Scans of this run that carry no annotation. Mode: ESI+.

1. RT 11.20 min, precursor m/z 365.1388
|| m/z (Th) || norm. int. ||
|| 162.0685 || 85 ||
|| 184.1675 || 66 ||
|| 184.8902 || 97 ||
|| 196.1170 || 76 ||
|| 226.9583 || 65 ||
|| 256.1991 || 91 ||
|| 285.3075 || 79 ||
|| 321.0979 || 100 ||
|| 324.3298 || 69 ||
|| 363.1577 || 68 ||

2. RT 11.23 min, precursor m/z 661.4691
|| m/z (Th) || norm. int. ||
|| 249.1829 || 27 ||
|| 296.1994 || 15 ||
|| 297.2047 || 14 ||
|| 317.2303 || 22 ||
|| 395.2222 || 16 ||
|| 477.3235 || 20 ||
|| 478.3284 || 30 ||
|| 549.3476 || 17 ||
|| 659.4912 || 18 ||
|| 661.4655 || 100 ||

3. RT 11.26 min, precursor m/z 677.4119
|| m/z (Th) || norm. int. ||
|| 107.9670 || 15 ||
|| 270.9793 || 14 ||
|| 412.2776 || 15 ||
|| 482.3843 || 22 ||
|| 551.3361 || 17 ||
|| 631.4031 || 39 ||
|| 652.3391 || 15 ||
|| 675.4471 || 19 ||
|| 675.4948 || 29 ||
|| 677.4111 || 100 ||

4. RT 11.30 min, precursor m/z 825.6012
|| m/z (Th) || norm. int. ||
|| 334.1701 || 18 ||
|| 353.1541 || 15 ||
|| 389.2097 || 16 ||
|| 390.2057 || 21 ||
|| 477.3169 || 32 ||
|| 478.3231 || 21 ||
|| 486.3615 || 16 ||
|| 524.3076 || 16 ||
|| 707.0413 || 16 ||
|| 825.5988 || 100 ||

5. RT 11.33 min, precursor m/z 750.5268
|| m/z (Th) || norm. int. ||
|| 80.9491 || 20 ||
|| 233.0784 || 19 ||
|| 251.0904 || 52 ||
|| 269.1075 || 19 ||
|| 478.1016 || 20 ||
|| 506.3501 || 21 ||
|| 746.5480 || 21 ||
|| 747.5087 || 100 ||
|| 748.5326 || 82 ||
|| 750.5274 || 33 ||

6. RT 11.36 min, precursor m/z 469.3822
|| m/z (Th) || norm. int. ||
|| 90.9771 || 74 ||
|| 121.1011 || 93 ||
|| 176.0649 || 100 ||
|| 184.9826 || 68 ||
|| 237.9936 || 84 ||
|| 242.9350 || 78 ||
|| 329.1738 || 69 ||
|| 368.3625 || 84 ||
|| 427.2943 || 76 ||
|| 466.5300 || 68 ||

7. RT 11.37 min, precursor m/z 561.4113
|| m/z (Th) || norm. int. ||
|| 287.0551 || 15 ||
|| 337.1626 || 21 ||
|| 449.2933 || 27 ||
|| 450.2908 || 28 ||
|| 515.3217 || 23 ||
|| 558.0806 || 14 ||
|| 559.3831 || 100 ||
|| 559.4465 || 15 ||
|| 559.5125 || 64 ||
|| 561.4089 || 32 ||

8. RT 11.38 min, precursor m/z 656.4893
|| m/z (Th) || norm. int. ||
|| 53.9736 || 21 ||
|| 203.0840 || 19 ||
|| 263.1042 || 23 ||
|| 314.9707 || 20 ||
|| 343.1569 || 20 ||
|| 367.1335 || 22 ||
|| 544.3611 || 68 ||
|| 545.3735 || 28 ||
|| 598.4299 || 22 ||
|| 656.4885 || 100 ||

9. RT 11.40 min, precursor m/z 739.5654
|| m/z (Th) || norm. int. ||
|| 251.0926 || 41 ||
|| 308.1490 || 100 ||
|| 309.1523 || 36 ||
|| 575.4293 || 65 ||
|| 576.4288 || 26 ||
|| 684.5204 || 36 ||
|| 736.4498 || 37 ||
|| 736.5612 || 30 ||
|| 737.5172 || 46 ||
|| 739.5612 || 66 ||

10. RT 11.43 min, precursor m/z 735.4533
|| m/z (Th) || norm. int. ||
|| 308.1482 || 61 ||
|| 345.1800 || 42 ||
|| 365.2769 || 18 ||
|| 389.3107 || 21 ||
|| 561.3674 || 18 ||
|| 575.4210 || 41 ||
|| 599.5583 || 20 ||
|| 732.5556 || 18 ||
|| 733.5115 || 26 ||
|| 735.4612 || 100 ||

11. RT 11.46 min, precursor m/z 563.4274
|| m/z (Th) || norm. int. ||
|| 173.0804 || 17 ||
|| 299.3060 || 20 ||
|| 371.1680 || 25 ||
|| 451.2972 || 28 ||
|| 560.3788 || 17 ||
|| 560.5206 || 39 ||
|| 561.3270 || 68 ||
|| 561.4086 || 19 ||
|| 561.4492 || 18 ||
|| 563.4254 || 100 ||

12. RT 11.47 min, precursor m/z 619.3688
|| m/z (Th) || norm. int. ||
|| 171.0984 || 15 ||
|| 226.9633 || 14 ||
|| 269.1685 || 14 ||
|| 275.0085 || 16 ||
|| 372.2859 || 18 ||
|| 594.8946 || 14 ||
|| 616.5920 || 22 ||
|| 617.4022 || 17 ||
|| 617.4596 || 14 ||
|| 619.3682 || 100 ||

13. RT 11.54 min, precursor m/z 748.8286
|| m/z (Th) || norm. int. ||
|| 234.2789 || 17 ||
|| 554.6193 || 20 ||
|| 666.8035 || 31 ||
|| 667.7909 || 30 ||
|| 688.7785 || 44 ||
|| 689.7885 || 15 ||
|| 702.6751 || 17 ||
|| 744.8314 || 20 ||
|| 746.9521 || 16 ||
|| 748.8278 || 100 ||

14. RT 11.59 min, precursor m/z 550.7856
|| m/z (Th) || norm. int. ||
|| 105.9760 || 7 ||
|| 157.1308 || 10 ||
|| 161.0680 || 7 ||
|| 179.0768 || 9 ||
|| 221.1800 || 7 ||
|| 295.2493 || 8 ||
|| 358.2643 || 8 ||
|| 365.8227 || 9 ||
|| 523.3732 || 8 ||
|| 550.7870 || 100 ||

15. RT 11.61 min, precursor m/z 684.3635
|| m/z (Th) || norm. int. ||
|| 225.0943 || 35 ||
|| 239.1502 || 30 ||
|| 285.0757 || 41 ||
|| 299.1331 || 34 ||
|| 341.1092 || 39 ||
|| 355.1473 || 30 ||
|| 359.1111 || 100 ||
|| 429.1906 || 43 ||
|| 430.1931 || 31 ||
|| 431.1894 || 34 ||

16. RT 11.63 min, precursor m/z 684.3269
|| m/z (Th) || norm. int. ||
|| 215.1835 || 27 ||
|| 225.0871 || 20 ||
|| 226.9964 || 22 ||
|| 355.1343 || 28 ||
|| 356.1380 || 22 ||
|| 357.1257 || 21 ||
|| 359.0985 || 23 ||
|| 429.1658 || 100 ||
|| 430.1695 || 43 ||
|| 684.3317 || 39 ||

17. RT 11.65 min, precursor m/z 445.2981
|| m/z (Th) || norm. int. ||
|| 82.9568 || 13 ||
|| 90.9825 || 13 ||
|| 241.0008 || 13 ||
|| 245.3067 || 15 ||
|| 256.2145 || 13 ||
|| 315.1162 || 13 ||
|| 341.2611 || 13 ||
|| 399.2865 || 32 ||
|| 443.4000 || 14 ||
|| 445.2988 || 100 ||

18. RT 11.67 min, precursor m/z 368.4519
|| m/z (Th) || norm. int. ||
|| 161.0486 || 5 ||
|| 175.0417 || 5 ||
|| 182.1911 || 5 ||
|| 183.1987 || 5 ||
|| 224.2565 || 5 ||
|| 305.1187 || 6 ||
|| 324.3508 || 12 ||
|| 325.3564 || 9 ||
|| 366.3910 || 5 ||
|| 368.4528 || 100 ||

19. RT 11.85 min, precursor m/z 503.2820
|| m/z (Th) || norm. int. ||
|| 299.1669 || 11 ||
|| 312.2912 || 13 ||
|| 315.2773 || 14 ||
|| 445.2828 || 14 ||
|| 457.2765 || 19 ||
|| 459.2761 || 11 ||
|| 501.3445 || 14 ||
|| 501.4049 || 10 ||
|| 501.4177 || 13 ||
|| 503.2798 || 100 ||

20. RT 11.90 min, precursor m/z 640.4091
|| m/z (Th) || norm. int. ||
|| 87.0474 || 25 ||
|| 161.0237 || 25 ||
|| 175.1362 || 17 ||
|| 200.1209 || 21 ||
|| 215.1470 || 23 ||
|| 269.1643 || 18 ||
|| 402.8794 || 18 ||
|| 433.9602 || 18 ||
|| 439.1533 || 18 ||
|| 640.4048 || 100 ||

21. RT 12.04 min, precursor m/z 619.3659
|| m/z (Th) || norm. int. ||
|| 80.9498 || 13 ||
|| 157.1104 || 17 ||
|| 163.0002 || 14 ||
|| 176.0639 || 13 ||
|| 282.2818 || 15 ||
|| 298.9742 || 14 ||
|| 324.3279 || 14 ||
|| 351.2311 || 14 ||
|| 475.2477 || 15 ||
|| 619.3655 || 100 ||

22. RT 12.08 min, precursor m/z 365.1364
|| m/z (Th) || norm. int. ||
|| 109.0994 || 60 ||
|| 119.0833 || 69 ||
|| 161.0218 || 64 ||
|| 183.1842 || 73 ||
|| 184.8926 || 61 ||
|| 194.1447 || 60 ||
|| 293.1327 || 78 ||
|| 296.2004 || 65 ||
|| 305.1591 || 100 ||
|| 350.3195 || 57 ||

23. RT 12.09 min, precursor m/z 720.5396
|| m/z (Th) || norm. int. ||
|| 160.0320 || 16 ||
|| 184.0718 || 17 ||
|| 216.9419 || 17 ||
|| 243.9389 || 18 ||
|| 287.1797 || 17 ||
|| 320.1783 || 16 ||
|| 325.1475 || 21 ||
|| 377.2350 || 16 ||
|| 608.4067 || 18 ||
|| 720.5383 || 100 ||

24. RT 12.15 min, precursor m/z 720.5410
|| m/z (Th) || norm. int. ||
|| 243.9421 || 22 ||
|| 356.3132 || 21 ||
|| 452.2658 || 19 ||
|| 496.2831 || 26 ||
|| 510.3397 || 20 ||
|| 533.3348 || 25 ||
|| 608.4130 || 35 ||
|| 609.4248 || 22 ||
|| 718.5267 || 24 ||
|| 720.5405 || 100 ||

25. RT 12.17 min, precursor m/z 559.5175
|| m/z (Th) || norm. int. ||
|| 135.0074 || 16 ||
|| 139.9738 || 15 ||
|| 158.9725 || 21 ||
|| 216.9243 || 21 ||
|| 257.0930 || 14 ||
|| 309.0784 || 15 ||
|| 513.3798 || 14 ||
|| 514.3848 || 15 ||
|| 557.4536 || 15 ||
|| 559.5178 || 100 ||

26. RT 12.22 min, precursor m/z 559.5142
|| m/z (Th) || norm. int. ||
|| 89.9406 || 24 ||
|| 90.9767 || 58 ||
|| 134.0198 || 23 ||
|| 202.9648 || 22 ||
|| 321.6915 || 22 ||
|| 515.3181 || 49 ||
|| 519.5325 || 28 ||
|| 556.4768 || 24 ||
|| 557.4352 || 39 ||
|| 559.5147 || 100 ||

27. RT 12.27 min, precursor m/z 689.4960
|| m/z (Th) || norm. int. ||
|| 226.9473 || 12 ||
|| 301.2954 || 6 ||
|| 446.2311 || 6 ||
|| 465.2375 || 6 ||
|| 577.3706 || 30 ||
|| 578.3793 || 13 ||
|| 609.0673 || 6 ||
|| 624.4406 || 6 ||
|| 686.4347 || 15 ||
|| 689.4963 || 100 ||

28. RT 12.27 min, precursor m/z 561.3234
|| m/z (Th) || norm. int. ||
|| 115.0503 || 20 ||
|| 159.0098 || 17 ||
|| 216.9269 || 28 ||
|| 218.9168 || 16 ||
|| 444.3141 || 18 ||
|| 456.6722 || 17 ||
|| 517.3051 || 17 ||
|| 559.3795 || 65 ||
|| 559.5140 || 100 ||
|| 561.3223 || 79 ||

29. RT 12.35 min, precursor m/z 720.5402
|| m/z (Th) || norm. int. ||
|| 95.0854 || 16 ||
|| 200.1165 || 20 ||
|| 216.9286 || 18 ||
|| 383.7098 || 15 ||
|| 384.1499 || 15 ||
|| 496.2898 || 39 ||
|| 549.4297 || 15 ||
|| 608.4689 || 26 ||
|| 609.4220 || 24 ||
|| 720.5347 || 100 ||

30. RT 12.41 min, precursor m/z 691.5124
|| m/z (Th) || norm. int. ||
|| 197.0793 || 4 ||
|| 467.2617 || 4 ||
|| 495.8356 || 3 ||
|| 577.3708 || 8 ||
|| 578.3742 || 9 ||
|| 579.3912 || 8 ||
|| 579.4624 || 3 ||
|| 580.3922 || 3 ||
|| 689.4960 || 40 ||
|| 691.5136 || 100 ||

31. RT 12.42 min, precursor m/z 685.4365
|| m/z (Th) || norm. int. ||
|| 169.0492 || 25 ||
|| 216.9178 || 24 ||
|| 221.0446 || 34 ||
|| 226.9523 || 42 ||
|| 241.0715 || 57 ||
|| 242.0731 || 24 ||
|| 313.1319 || 22 ||
|| 577.3784 || 25 ||
|| 683.4329 || 45 ||
|| 685.4333 || 100 ||

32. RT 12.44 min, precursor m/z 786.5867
|| m/z (Th) || norm. int. ||
|| 87.0441 || 10 ||
|| 101.0618 || 7 ||
|| 105.0758 || 7 ||
|| 176.0616 || 6 ||
|| 319.1653 || 7 ||
|| 415.0092 || 6 ||
|| 419.2180 || 6 ||
|| 672.4374 || 7 ||
|| 784.5716 || 15 ||
|| 786.5866 || 100 ||

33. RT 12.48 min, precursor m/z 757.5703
|| m/z (Th) || norm. int. ||
|| 157.1180 || 12 ||
|| 175.0289 || 15 ||
|| 231.1633 || 12 ||
|| 255.1585 || 12 ||
|| 269.0738 || 12 ||
|| 290.7514 || 11 ||
|| 401.2184 || 11 ||
|| 635.9941 || 11 ||
|| 691.5100 || 16 ||
|| 757.5685 || 100 ||

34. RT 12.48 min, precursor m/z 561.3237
|| m/z (Th) || norm. int. ||
|| 161.0192 || 23 ||
|| 196.9968 || 15 ||
|| 226.9561 || 25 ||
|| 274.9524 || 16 ||
|| 327.3029 || 15 ||
|| 409.9416 || 15 ||
|| 457.2908 || 16 ||
|| 559.3791 || 75 ||
|| 559.5183 || 92 ||
|| 561.3239 || 100 ||

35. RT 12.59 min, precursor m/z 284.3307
|| m/z (Th) || norm. int. ||
|| 119.0789 || 14 ||
|| 133.0482 || 14 ||
|| 146.0618 || 13 ||
|| 174.0706 || 13 ||
|| 175.0628 || 36 ||
|| 186.0561 || 100 ||
|| 187.0571 || 16 ||
|| 188.0688 || 18 ||
|| 202.0919 || 14 ||
|| 284.3304 || 32 ||

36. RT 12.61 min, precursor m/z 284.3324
|| m/z (Th) || norm. int. ||
|| 130.1067 || 19 ||
|| 146.0623 || 19 ||
|| 174.0530 || 16 ||
|| 175.0617 || 54 ||
|| 176.0695 || 32 ||
|| 186.0561 || 100 ||
|| 187.0573 || 21 ||
|| 211.0937 || 17 ||
|| 243.1541 || 22 ||
|| 284.3334 || 25 ||

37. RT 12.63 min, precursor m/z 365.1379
|| m/z (Th) || norm. int. ||
|| 97.0986 || 76 ||
|| 123.0787 || 63 ||
|| 132.8740 || 72 ||
|| 158.9620 || 98 ||
|| 162.0535 || 100 ||
|| 183.1802 || 73 ||
|| 251.1640 || 64 ||
|| 353.1905 || 96 ||
|| 363.1716 || 64 ||
|| 363.1981 || 73 ||

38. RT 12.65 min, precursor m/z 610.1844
|| m/z (Th) || norm. int. ||
|| 149.0449 || 54 ||
|| 221.0837 || 35 ||
|| 239.0944 || 40 ||
|| 285.0087 || 50 ||
|| 286.0099 || 28 ||
|| 299.0622 || 32 ||
|| 300.0602 || 33 ||
|| 355.0689 || 100 ||
|| 356.0708 || 28 ||
|| 400.9866 || 31 ||

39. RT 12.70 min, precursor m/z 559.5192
|| m/z (Th) || norm. int. ||
|| 176.0668 || 17 ||
|| 204.0596 || 17 ||
|| 226.9557 || 23 ||
|| 278.9522 || 17 ||
|| 329.0858 || 17 ||
|| 359.1593 || 21 ||
|| 399.2342 || 18 ||
|| 459.0210 || 17 ||
|| 557.4409 || 40 ||
|| 559.5150 || 100 ||

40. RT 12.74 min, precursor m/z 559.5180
|| m/z (Th) || norm. int. ||
|| 90.9795 || 13 ||
|| 158.9631 || 12 ||
|| 218.9137 || 17 ||
|| 226.9486 || 13 ||
|| 360.3279 || 11 ||
|| 496.2821 || 12 ||
|| 532.3431 || 15 ||
|| 557.4308 || 18 ||
|| 557.4765 || 12 ||
|| 559.5148 || 100 ||

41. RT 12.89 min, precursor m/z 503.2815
|| m/z (Th) || norm. int. ||
|| 90.9728 || 15 ||
|| 168.0744 || 16 ||
|| 178.1140 || 18 ||
|| 334.1895 || 16 ||
|| 397.0913 || 17 ||
|| 399.2235 || 24 ||
|| 438.1921 || 14 ||
|| 457.2762 || 24 ||
|| 501.4407 || 21 ||
|| 503.2808 || 100 ||

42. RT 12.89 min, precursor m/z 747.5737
|| m/z (Th) || norm. int. ||
|| 179.1156 || 18 ||
|| 215.1444 || 16 ||
|| 409.9413 || 17 ||
|| 532.2688 || 16 ||
|| 537.3950 || 43 ||
|| 632.9437 || 16 ||
|| 633.4312 || 17 ||
|| 745.4799 || 20 ||
|| 745.5545 || 37 ||
|| 747.5713 || 100 ||

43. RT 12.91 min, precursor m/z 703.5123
|| m/z (Th) || norm. int. ||
|| 286.1488 || 31 ||
|| 304.1498 || 16 ||
|| 322.1638 || 22 ||
|| 350.1608 || 19 ||
|| 434.2853 || 24 ||
|| 462.2817 || 15 ||
|| 463.2717 || 16 ||
|| 537.3876 || 28 ||
|| 592.3992 || 14 ||
|| 703.5114 || 100 ||

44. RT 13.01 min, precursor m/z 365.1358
|| m/z (Th) || norm. int. ||
|| 68.0261 || 46 ||
|| 90.9745 || 61 ||
|| 105.0326 || 61 ||
|| 119.0134 || 46 ||
|| 159.0947 || 63 ||
|| 163.0075 || 57 ||
|| 185.8907 || 61 ||
|| 305.1441 || 57 ||
|| 326.2563 || 100 ||
|| 363.0830 || 72 ||

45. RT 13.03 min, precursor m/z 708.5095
|| m/z (Th) || norm. int. ||
|| 322.1691 || 31 ||
|| 495.2651 || 37 ||
|| 551.3244 || 100 ||
|| 552.3165 || 30 ||
|| 607.3922 || 42 ||
|| 608.3984 || 28 ||
|| 608.4051 || 53 ||
|| 663.4601 || 56 ||
|| 664.4545 || 40 ||
|| 704.9846 || 27 ||

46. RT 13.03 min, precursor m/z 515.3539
|| m/z (Th) || norm. int. ||
|| 80.9503 || 20 ||
|| 107.9682 || 39 ||
|| 178.0712 || 20 ||
|| 195.1117 || 27 ||
|| 238.9617 || 20 ||
|| 258.9600 || 23 ||
|| 283.2510 || 26 ||
|| 469.3210 || 36 ||
|| 513.5058 || 46 ||
|| 515.3580 || 100 ||

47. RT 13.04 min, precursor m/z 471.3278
|| m/z (Th) || norm. int. ||
|| 82.9424 || 17 ||
|| 134.0239 || 14 ||
|| 148.9366 || 12 ||
|| 184.8918 || 14 ||
|| 228.2010 || 13 ||
|| 281.0634 || 17 ||
|| 296.8188 || 14 ||
|| 427.3852 || 14 ||
|| 469.3834 || 24 ||
|| 471.3246 || 100 ||

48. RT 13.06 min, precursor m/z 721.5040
|| m/z (Th) || norm. int. ||
|| 216.9262 || 6 ||
|| 226.9601 || 6 ||
|| 551.3194 || 17 ||
|| 552.3251 || 6 ||
|| 607.3909 || 9 ||
|| 685.4327 || 100 ||
|| 686.4313 || 10 ||
|| 717.5192 || 6 ||
|| 718.5432 || 6 ||
|| 719.4450 || 6 ||

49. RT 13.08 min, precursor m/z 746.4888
|| m/z (Th) || norm. int. ||
|| 495.2585 || 21 ||
|| 551.3316 || 51 ||
|| 552.3362 || 26 ||
|| 607.3926 || 51 ||
|| 608.3877 || 33 ||
|| 608.4429 || 16 ||
|| 609.3860 || 25 ||
|| 663.4517 || 100 ||
|| 664.4460 || 33 ||
|| 744.8247 || 17 ||

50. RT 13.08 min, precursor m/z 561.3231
|| m/z (Th) || norm. int. ||
|| 161.0260 || 11 ||
|| 176.0606 || 12 ||
|| 209.9647 || 13 ||
|| 242.8459 || 11 ||
|| 484.4734 || 12 ||
|| 558.9510 || 13 ||
|| 559.3781 || 61 ||
|| 559.5112 || 83 ||
|| 559.5774 || 17 ||
|| 561.3195 || 100 ||

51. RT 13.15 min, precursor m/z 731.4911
|| m/z (Th) || norm. int. ||
|| 226.9503 || 11 ||
|| 551.3181 || 5 ||
|| 591.5355 || 5 ||
|| 685.4322 || 6 ||
|| 686.3539 || 6 ||
|| 686.4355 || 90 ||
|| 687.4391 || 100 ||
|| 688.4366 || 38 ||
|| 727.4527 || 5 ||
|| 728.4593 || 5 ||

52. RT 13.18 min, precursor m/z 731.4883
|| m/z (Th) || norm. int. ||
|| 158.9609 || 10 ||
|| 216.9175 || 8 ||
|| 226.9516 || 37 ||
|| 362.9236 || 9 ||
|| 589.5217 || 11 ||
|| 685.4358 || 11 ||
|| 686.4370 || 98 ||
|| 686.5399 || 15 ||
|| 687.4391 || 100 ||
|| 688.4427 || 32 ||

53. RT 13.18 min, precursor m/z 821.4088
|| m/z (Th) || norm. int. ||
|| 156.1115 || 13 ||
|| 156.1372 || 28 ||
|| 157.0818 || 12 ||
|| 166.0975 || 14 ||
|| 200.9554 || 16 ||
|| 226.9523 || 68 ||
|| 362.9248 || 18 ||
|| 685.4325 || 100 ||
|| 686.4360 || 42 ||
|| 760.4908 || 13 ||

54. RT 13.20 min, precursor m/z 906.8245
|| m/z (Th) || norm. int. ||
|| 226.9488 || 70 ||
|| 242.2836 || 100 ||
|| 243.2899 || 26 ||
|| 243.9443 || 17 ||
|| 247.1637 || 28 ||
|| 362.9214 || 56 ||
|| 430.9121 || 42 ||
|| 607.3918 || 18 ||
|| 634.8759 || 16 ||
|| 663.4366 || 22 ||

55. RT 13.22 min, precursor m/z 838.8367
|| m/z (Th) || norm. int. ||
|| 174.0869 || 13 ||
|| 178.1223 || 14 ||
|| 226.9504 || 100 ||
|| 294.9417 || 17 ||
|| 362.9237 || 48 ||
|| 363.9189 || 16 ||
|| 430.9105 || 43 ||
|| 431.9189 || 18 ||
|| 498.9037 || 21 ||
|| 685.4342 || 18 ||

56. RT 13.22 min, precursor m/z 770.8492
|| m/z (Th) || norm. int. ||
|| 90.9764 || 10 ||
|| 158.9637 || 19 ||
|| 173.1216 || 10 ||
|| 226.9506 || 100 ||
|| 294.9420 || 20 ||
|| 362.9240 || 32 ||
|| 430.9135 || 24 ||
|| 431.9154 || 13 ||
|| 450.9542 || 9 ||
|| 642.7429 || 11 ||

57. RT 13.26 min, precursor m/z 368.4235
|| m/z (Th) || norm. int. ||
|| 125.0764 || 6 ||
|| 128.1700 || 7 ||
|| 165.1616 || 7 ||
|| 311.2125 || 7 ||
|| 324.3257 || 30 ||
|| 325.2298 || 7 ||
|| 325.3273 || 20 ||
|| 335.8370 || 8 ||
|| 356.7918 || 7 ||
|| 368.4238 || 100 ||

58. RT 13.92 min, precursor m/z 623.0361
|| m/z (Th) || norm. int. ||
|| 351.6817 || 90 ||
|| 356.3947 || 75 ||
|| 372.1623 || 66 ||
|| 423.8834 || 76 ||
|| 425.0179 || 71 ||
|| 441.3144 || 70 ||
|| 451.1913 || 100 ||
|| 463.9522 || 74 ||
|| 518.7525 || 65 ||
|| 521.7496 || 65 ||

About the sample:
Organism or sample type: Escherichia coli
MS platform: maXis
Preparation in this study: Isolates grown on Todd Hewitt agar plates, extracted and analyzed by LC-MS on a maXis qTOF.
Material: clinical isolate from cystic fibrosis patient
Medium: Todd Hewitt agar
Title: CF Strains Todd Hewitt Agar
